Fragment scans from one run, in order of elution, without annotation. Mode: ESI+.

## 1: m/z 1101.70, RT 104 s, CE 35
1084.55		40
1083.56		247
1043.41		375
988.47		27
892.44		116
891.67		66
859.36		44
834.33		46
745.32		34
666.29		55
665.33		999
648.35		22
647.33		196
632.34		48
607.30		96
536.33		27
514.43		26
504.36		41
486.35		80
485.35		115
391.31		24
339.22		49

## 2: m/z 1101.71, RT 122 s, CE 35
1084.58		90
1083.59		243
1044.60		30
1043.41		423
988.45		35
892.39		153
891.43		51
859.44		38
834.32		35
745.27		38
666.28		87
665.31		999
648.41		38
647.28		221
632.24		40
607.27		91
536.22		31
514.28		31
504.25		38
486.25		91
485.26		126
339.14		60

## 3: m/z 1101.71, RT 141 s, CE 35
1084.59		75
1083.63		206
1083.02		29
1044.46		29
1043.42		373
988.47		27
892.38		109
891.54		63
859.42		29
834.39		38
745.31		34
666.36		103
665.29		999
648.29		45
647.26		224
632.38		40
607.28		78
504.23		43
486.24		78
485.28		121
391.36		30
339.20		40

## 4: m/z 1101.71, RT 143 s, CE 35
1084.71		120
1083.62		235
1044.57		52
1043.41		346
988.47		24
970.62		26
892.39		111
891.56		54
859.37		39
834.49		27
745.36		40
666.27		189
665.31		999
648.36		56
647.22		226
632.30		38
607.30		90
504.26		29
486.28		112
485.33		129
391.24		29
339.26		63

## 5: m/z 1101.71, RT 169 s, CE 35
1084.79		117
1083.62		251
1051.70		38
1044.33		90
1043.46		498
941.75		73
929.40		42
892.30		266
834.32		41
753.52		44
666.20		194
665.32		999
647.37		275
632.19		38
607.44		113
599.45		50
579.16		78
566.59		60
536.18		69
487.34		57
486.31		173
485.18		339

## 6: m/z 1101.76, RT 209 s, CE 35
1084.59		49
1083.59		254
1043.41		369
988.43		25
970.42		27
892.36		136
891.38		43
859.30		48
834.37		40
745.36		33
666.35		55
665.29		999
648.28		28
647.27		209
632.38		43
607.37		90
536.37		25
514.31		26
504.31		37
486.28		81
485.31		125
339.29		48

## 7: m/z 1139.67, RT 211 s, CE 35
1122.63		235
1121.67		375
1111.64		26
1083.55		43
1082.64		567
1081.63		999
1053.52		24
1011.54		21
1010.55		36

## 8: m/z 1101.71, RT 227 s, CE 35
1084.58		35
1083.62		222
1043.38		382
988.48		25
970.33		27
892.43		125
891.63		60
859.40		39
834.34		48
745.38		35
666.30		37
665.28		999
647.30		195
632.39		45
607.34		96
598.34		25
536.34		26
514.33		25
504.30		39
486.27		79
485.35		121
339.23		47

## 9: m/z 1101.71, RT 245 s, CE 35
1084.74		127
1083.56		258
1044.53		84
1043.39		396
892.33		152
891.29		58
859.46		35
834.41		44
745.35		44
666.38		297
665.21		999
648.35		82
647.29		254
632.15		45
607.38		76
536.21		35
514.13		31
504.18		41
486.26		100
485.21		130
391.34		31
339.23		64

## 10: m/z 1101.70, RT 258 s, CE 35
1085.62		65
1084.45		136
1083.57		206
1044.50		197
1043.38		311
893.43		80
892.31		151
891.19		35
859.64		46
834.39		38
745.38		43
667.29		68
666.25		356
665.31		999
648.35		103
647.27		200
632.17		46
607.42		78
486.23		80
485.33		73
391.27		51
339.27		45

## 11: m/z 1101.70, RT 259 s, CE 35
1084.57		106
1083.58		197
1044.49		135
1043.47		289
1042.86		37
893.43		39
892.41		119
891.57		47
859.36		38
834.37		49
745.43		29
666.31		271
665.39		999
648.37		61
647.33		187
632.37		39
607.35		80
536.34		26
504.34		35
486.35		87
485.34		106
339.25		53

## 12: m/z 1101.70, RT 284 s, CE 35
1084.57		119
1083.54		149
1044.40		115
1043.38		348
893.19		28
892.40		119
891.61		92
859.36		48
834.49		75
666.39		293
665.29		999
648.28		69
647.25		185
632.16		43
608.45		38
607.34		85
504.21		41
486.28		122
485.22		99
372.17		27
357.20		27
339.10		64

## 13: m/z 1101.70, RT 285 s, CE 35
1084.60		104
1083.58		206
1044.47		69
1043.38		382
988.60		32
892.39		119
891.49		77
859.45		49
834.47		46
745.23		40
666.40		289
665.29		999
648.30		61
647.25		184
632.38		40
607.27		91
598.31		27
514.29		27
504.30		35
486.27		102
485.16		120
339.35		70

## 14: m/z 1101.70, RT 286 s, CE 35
1084.65		60
1083.57		260
1043.40		396
988.41		30
892.43		126
891.55		65
859.41		42
834.53		39
745.35		38
666.37		58
665.27		999
648.35		34
647.28		188
632.39		45
607.45		84
598.30		25
536.20		32
504.36		42
486.22		76
485.28		126
391.38		28
339.29		56

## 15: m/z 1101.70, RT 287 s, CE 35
1084.58		124
1083.64		212
1044.46		170
1043.38		369
893.41		56
892.43		154
891.51		50
859.19		33
834.33		44
745.33		37
666.29		327
665.31		999
648.29		70
647.19		226
632.25		37
608.31		30
607.24		96
536.30		36
504.33		36
486.29		111
485.28		129
339.24		46

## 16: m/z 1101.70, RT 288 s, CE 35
1084.59		98
1083.60		222
1082.98		27
1044.52		64
1043.38		330
988.62		31
892.30		131
891.49		54
859.25		41
834.26		57
745.33		46
666.27		169
665.30		999
648.24		61
647.26		187
632.34		48
607.27		99
536.33		40
504.16		40
486.24		77
485.24		128
339.12		47

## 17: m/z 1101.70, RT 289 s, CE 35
1084.48		131
1083.68		209
1078.45		79
1073.52		89
1044.50		139
1043.49		363
990.67		64
941.56		48
892.23		146
891.33		63
875.42		40
859.09		42
724.24		42
667.29		114
666.42		441
665.26		999
647.49		309
608.32		77
536.11		66
515.22		62
485.38		93
391.28		138

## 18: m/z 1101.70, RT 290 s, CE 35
1084.57		79
1083.55		236
1044.54		92
1043.44		360
892.39		147
891.56		47
859.47		61
834.36		45
745.43		22
666.24		204
665.26		999
648.19		70
647.28		165
632.23		50
608.37		32
607.31		103
536.20		39
514.34		39
486.16		82
485.27		112
391.21		22
339.19		55

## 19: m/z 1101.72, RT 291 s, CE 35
1084.57		86
1083.49		242
1043.47		384
970.49		29
892.30		160
891.23		42
859.36		41
834.38		49
745.35		43
666.22		129
665.27		999
648.34		34
647.34		200
632.23		42
607.29		105
598.37		26
536.23		35
514.34		28
504.29		40
486.33		79
485.40		140
339.28		57

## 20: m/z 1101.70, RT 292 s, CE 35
1084.57		41
1083.59		259
1043.41		363
988.45		24
892.43		123
891.65		67
859.34		37
834.38		40
745.31		37
666.24		49
665.34		999
647.31		198
632.32		46
607.28		89
598.34		23
536.34		24
514.29		25
504.22		43
486.33		73
485.38		130
391.25		25
339.21		49

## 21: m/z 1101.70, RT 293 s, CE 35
1084.56		110
1083.55		206
1044.44		136
1043.45		333
893.36		40
892.42		107
891.66		67
859.37		29
834.38		42
745.30		34
666.28		288
665.32		999
648.34		60
647.34		193
632.34		40
608.37		27
607.33		89
536.35		31
504.22		38
486.35		98
485.39		113
339.22		46

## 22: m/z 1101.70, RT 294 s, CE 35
1084.57		122
1083.63		219
1044.48		203
1043.43		350
893.41		58
892.38		128
891.43		46
859.32		57
834.25		40
745.26		40
666.27		312
665.32		999
648.30		69
647.29		183
632.22		37
607.31		91
536.29		30
514.24		30
504.27		43
486.26		99
485.31		100
339.11		48

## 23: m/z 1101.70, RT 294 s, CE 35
1084.61		98
1083.58		207
1044.60		127
1043.48		337
893.40		40
892.43		142
891.42		41
859.44		33
834.40		40
745.33		36
666.28		269
665.38		999
648.43		63
647.38		183
632.39		42
607.39		91
536.36		35
514.35		25
504.31		39
486.36		89
485.39		109
339.30		52

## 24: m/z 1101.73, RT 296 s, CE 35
1084.64		49
1083.62		267
1073.53		30
1044.72		55
1043.48		353
988.55		30
893.51		36
892.52		152
891.51		87
859.36		72
834.50		46
745.36		44
666.27		264
665.27		999
648.37		60
647.40		302
633.26		29
632.13		61
514.02		44
486.31		134
485.35		158
339.27		31

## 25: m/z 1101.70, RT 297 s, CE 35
1085.59		32
1084.64		137
1083.54		201
1044.53		198
1043.44		345
893.36		40
892.49		95
891.85		57
859.48		31
834.34		43
745.45		31
667.36		35
666.34		359
665.30		999
648.28		74
647.26		166
608.45		33
607.31		95
536.31		45
486.25		109
485.27		81
339.26		43

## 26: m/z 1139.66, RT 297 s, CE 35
1122.62		208
1121.66		429
1112.73		21
1111.49		24
1083.89		22
1082.62		562
1081.63		999
1053.54		38
1011.60		26
1010.47		44

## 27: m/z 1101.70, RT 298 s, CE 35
1084.60		110
1083.56		243
1044.35		60
1043.39		388
892.44		158
891.34		56
859.42		43
834.24		43
666.37		229
665.22		999
648.22		66
647.28		238
632.41		47
607.27		104
598.34		33
536.26		38
514.23		36
504.27		42
486.17		116
485.23		122
391.28		37
339.25		56

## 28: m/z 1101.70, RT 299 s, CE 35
1084.58		49
1083.57		233
1043.44		357
970.48		24
892.44		115
891.62		60
859.42		38
834.39		37
745.32		38
666.33		44
665.32		999
647.33		202
632.31		45
607.28		87
598.36		27
536.43		25
514.34		28
504.33		36
486.34		79
485.38		114
391.28		26
339.29		47

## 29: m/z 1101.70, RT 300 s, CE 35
1084.57		112
1083.54		237
1044.40		197
1043.42		301
893.34		52
892.35		138
891.54		48
859.43		31
834.36		53
745.27		47
666.24		337
665.26		999
648.31		59
647.33		191
632.29		36
607.32		92
536.13		29
514.23		35
504.23		39
486.20		85
485.27		118
339.25		47

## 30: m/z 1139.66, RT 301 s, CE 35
1122.60		247
1121.64		365
1111.64		31
1083.69		48
1082.63		609
1081.63		999
1054.70		29
1053.56		29
1010.51		44

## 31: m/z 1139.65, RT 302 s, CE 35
1123.73		21
1122.59		269
1121.60		393
1111.54		25
1083.70		27
1082.58		605
1081.63		999
1053.60		33
1011.66		27
1010.52		52

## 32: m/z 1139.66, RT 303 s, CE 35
1122.69		296
1121.60		430
1111.57		35
1092.07		69
1091.26		25
1083.69		49
1082.59		626
1081.58		999
1054.36		45
1053.52		34
1011.64		31
1010.55		41

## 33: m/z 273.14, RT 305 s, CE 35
252.54		31
231.12		28
228.24		27
225.90		27
175.03		999

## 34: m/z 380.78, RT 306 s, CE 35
361.98		68
334.77		419
311.98		29
296.78		999
212.98		150

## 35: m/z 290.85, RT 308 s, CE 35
206.85		999
123.07		28

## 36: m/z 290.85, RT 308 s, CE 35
207.88		25
206.84		999
123.06		32

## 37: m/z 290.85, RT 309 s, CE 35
207.96		25
206.84		999
123.05		31

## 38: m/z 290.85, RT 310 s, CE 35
206.85		999
123.09		27

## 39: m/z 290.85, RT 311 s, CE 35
208.01		24
206.87		999
123.07		28

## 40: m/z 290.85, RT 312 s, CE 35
207.93		23
206.87		999
123.11		29

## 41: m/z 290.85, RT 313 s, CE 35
207.89		22
206.86		999
123.08		28

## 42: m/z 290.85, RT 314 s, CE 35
207.99		24
206.88		999
123.10		28

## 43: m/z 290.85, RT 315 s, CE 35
230.96		21
208.02		26
206.89		999
123.08		30

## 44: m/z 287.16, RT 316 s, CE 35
269.80		80
268.89		558
257.07		33
252.10		72
251.17		252
249.94		979
248.92		33
247.91		863
242.14		72
240.11		32
224.99		102
215.07		109
212.86		999
211.05		102
209.08		60
206.85		74
203.13		29
188.97		75
185.08		61
177.05		28
116.94		34
104.36		27

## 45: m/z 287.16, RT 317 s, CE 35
269.92		47
268.98		410
268.34		35
257.26		54
252.17		73
251.10		121
250.02		735
249.00		71
248.07		999
242.03		176
224.87		52
219.08		26
214.86		31
212.94		561
212.08		47
211.11		67
209.00		21
206.90		41
189.06		72
185.24		41
104.31		63
86.56		27

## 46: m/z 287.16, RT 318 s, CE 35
277.89		24
269.80		36
268.82		784
252.14		38
251.10		139
249.89		999
247.99		986
244.02		43
243.01		47
241.99		231
224.77		72
212.97		328
212.34		24
211.07		47
210.12		22
208.92		29
206.93		89
190.09		22
189.07		88
185.08		51
104.17		192
86.39		23

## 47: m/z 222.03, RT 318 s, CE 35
205.00		66
162.96		999
86.25		76

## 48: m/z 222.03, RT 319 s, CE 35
207.18		32
205.09		55
164.03		22
162.96		999
86.27		59

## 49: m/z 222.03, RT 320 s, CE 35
207.15		35
204.96		81
163.99		25
162.99		999
86.29		53

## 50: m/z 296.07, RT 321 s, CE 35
259.97		305
238.04		42
236.97		792
223.06		160
222.03		29
105.27		51
104.18		999

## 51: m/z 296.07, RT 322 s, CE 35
259.98		140
238.13		35
237.00		778
223.14		70
207.21		32
105.32		55
104.22		999

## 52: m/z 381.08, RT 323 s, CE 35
364.01		21
362.95		25
314.05		79
312.93		124
311.93		999
247.94		121
247.12		48

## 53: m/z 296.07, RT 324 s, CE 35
260.02		25
238.09		33
237.01		790
105.28		54
104.23		999

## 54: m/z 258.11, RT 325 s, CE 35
105.25		55
104.19		999

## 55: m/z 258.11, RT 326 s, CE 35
105.28		56
104.22		999

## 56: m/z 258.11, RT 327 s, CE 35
105.29		53
104.20		999

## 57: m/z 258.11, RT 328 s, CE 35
105.29		53
104.18		999

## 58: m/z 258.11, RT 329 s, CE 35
105.30		52
104.19		999

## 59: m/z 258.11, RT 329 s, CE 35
159.00		21
105.23		53
104.22		999

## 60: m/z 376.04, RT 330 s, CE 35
358.18		33
309.00		121
307.99		999

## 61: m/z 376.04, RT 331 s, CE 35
358.18		29
308.96		128
307.93		999

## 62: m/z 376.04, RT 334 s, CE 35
309.02		115
307.97		999

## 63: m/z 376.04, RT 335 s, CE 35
308.99		115
307.98		999

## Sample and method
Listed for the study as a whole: Arabidopsis thaliana, blank sample
MS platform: LTQ-FT (Thermo Fisher Scientific)
Sample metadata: ecotype: Col-0; genotype: wild-type; tissue: leaf
Dataset: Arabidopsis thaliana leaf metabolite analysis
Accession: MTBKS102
